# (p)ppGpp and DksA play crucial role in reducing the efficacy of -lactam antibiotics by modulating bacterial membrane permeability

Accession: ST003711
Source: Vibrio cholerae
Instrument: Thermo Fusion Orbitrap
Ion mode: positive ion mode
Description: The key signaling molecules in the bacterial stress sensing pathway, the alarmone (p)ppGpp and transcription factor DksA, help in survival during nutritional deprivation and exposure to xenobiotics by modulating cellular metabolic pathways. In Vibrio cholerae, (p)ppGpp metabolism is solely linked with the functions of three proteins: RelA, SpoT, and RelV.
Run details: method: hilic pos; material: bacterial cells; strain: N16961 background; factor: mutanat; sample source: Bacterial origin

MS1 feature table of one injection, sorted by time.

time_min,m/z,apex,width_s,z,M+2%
3.73,363.0441,5.9e3,19,-,-
3.73,361.1393,5.3e3,14,-,-
3.73,236.9153,4.6e3,18,-,-
3.76,397.8336,2.6e4,27,-,-
3.76,411.8103,2.6e4,28,-,-
3.76,395.8364,2.2e4,27,-,-
3.76,184.0465,2.1e4,27,-,-
3.76,210.0622,1.8e4,27,-,-
3.76,342.0654,1.7e4,18,-,-
3.76,334.1120,1.0e4,19,-,-
3.76,343.0602,1.0e4,23,-,-
3.76,627.1866,9.8e3,19,-,-
3.76,414.9946,9.7e3,23,-,-
3.76,364.8968,6.8e3,23,-,-
3.76,485.7430,6.7e3,25,-,-
3.76,565.6676,6.7e3,23,-,-
3.76,619.6315,6.1e3,25,-,-
3.76,635.6054,6.0e3,25,-,-
3.76,552.0674,5.9e3,14,-,-
3.76,469.7690,5.6e3,25,-,-
3.76,621.6287,5.2e3,27,-,-
3.79,183.0625,5.4e4,27,-,-
3.79,211.9945,3.3e4,28,-,-
3.79,472.9532,1.5e4,21,-,-
3.79,337.8777,1.5e4,27,-,-
3.79,550.0701,1.5e4,21,-,-
3.79,561.6727,1.1e4,27,-,-
3.79,474.9505,1.1e4,23,-,-
3.79,566.0438,9.0e3,19,-,-
3.79,471.7662,8.3e3,28,-,-
3.79,263.9451,8.1e3,23,-,-
3.79,398.1434,7.3e3,27,-,-
3.79,221.0183,6.9e3,18,-,-
3.79,693.5637,6.4e3,21,-,-
3.79,381.8596,6.1e3,21,-,-
3.79,438.8293,6.1e3,21,-,-
3.79,515.9462,5.8e3,14,-,-
3.79,712.7220,5.3e3,9,-,-
3.79,473.7634,5.3e3,21,-,-
3.79,636.7923,5.3e3,16,-,-
3.79,696.7480,5.0e3,19,-,-
3.82,153.0538,4.7e4,27,-,-
3.82,385.3426,3.5e4,12,1,-
3.82,490.9245,1.6e4,21,-,-
3.82,219.0027,1.5e4,30,-,-
3.82,545.6988,1.5e4,21,-,-
3.82,229.9666,1.4e4,27,-,-
3.82,563.6700,1.2e4,27,-,-
3.82,306.1170,1.2e4,21,-,-
3.82,547.6961,9.8e3,25,-,-
3.82,175.0420,8.6e3,21,-,-
3.82,180.0628,6.3e3,25,-,-
3.82,492.9220,6.0e3,18,-,-
3.82,361.8569,5.0e3,11,-,-
3.82,686.2009,4.9e3,18,-,-
3.82,424.8528,4.7e3,19,-,-
3.82,640.7869,4.7e3,18,-,-
3.82,620.8184,4.5e3,16,-,-
3.85,258.1700,5.4e4,14,-,-
3.85,325.0881,3.5e4,25,1,-
3.85,413.8076,3.2e4,28,-,-
3.85,488.9271,1.9e4,25,-,-
3.85,339.8751,1.3e4,23,-,-
3.85,487.7402,8.9e3,27,-,-
3.85,197.1145,7.9e3,28,-,-
3.85,543.7017,7.1e3,27,-,-
3.85,605.6548,6.8e3,7,-,-
3.85,135.0302,6.7e3,21,-,-
3.85,379.8624,6.5e3,18,-,-
3.85,572.7178,5.0e3,14,-,-
3.88,168.0516,3.8e4,28,-,-
3.88,155.0676,3.0e4,30,-,-
3.88,415.8049,1.5e4,27,-,-
3.88,564.3380,1.0e4,159,-,-
3.88,622.8158,8.7e3,23,-,-
3.88,638.7899,8.1e3,18,-,-
3.88,140.0567,7.4e3,30,-,-
3.88,529.7248,7.0e3,25,-,-
3.88,75.0999,6.3e3,104,-,-
3.88,415.2189,5.6e3,19,-,-
3.88,394.3469,5.5e3,67,-,-
3.88,697.5582,5.2e3,11,-,-
3.88,568.0411,5.0e3,12,-,-
3.88,514.7594,4.7e3,19,-,-
3.91,191.0096,2.8e4,28,-,-
3.91,154.0836,1.7e4,28,-,-
3.91,181.0468,1.3e4,30,-,-
3.91,399.8309,1.2e4,25,-,-
3.91,446.2610,1.2e4,12,-,-
3.91,247.9713,9.0e3,25,-,-
3.91,228.9718,8.2e3,14,-,-
3.91,375.8337,5.8e3,23,-,-
3.91,695.5612,5.7e3,21,-,-
3.91,342.0591,5.6e3,19,-,-
3.91,236.1572,5.0e3,19,-,-
3.91,306.3004,4.8e3,23,-,-
3.91,868.5224,4.7e3,14,-,-
3.94,210.1098,3.8e4,27,-,-
3.94,248.0180,1.7e4,30,-,-
3.94,287.1112,1.5e4,27,-,-
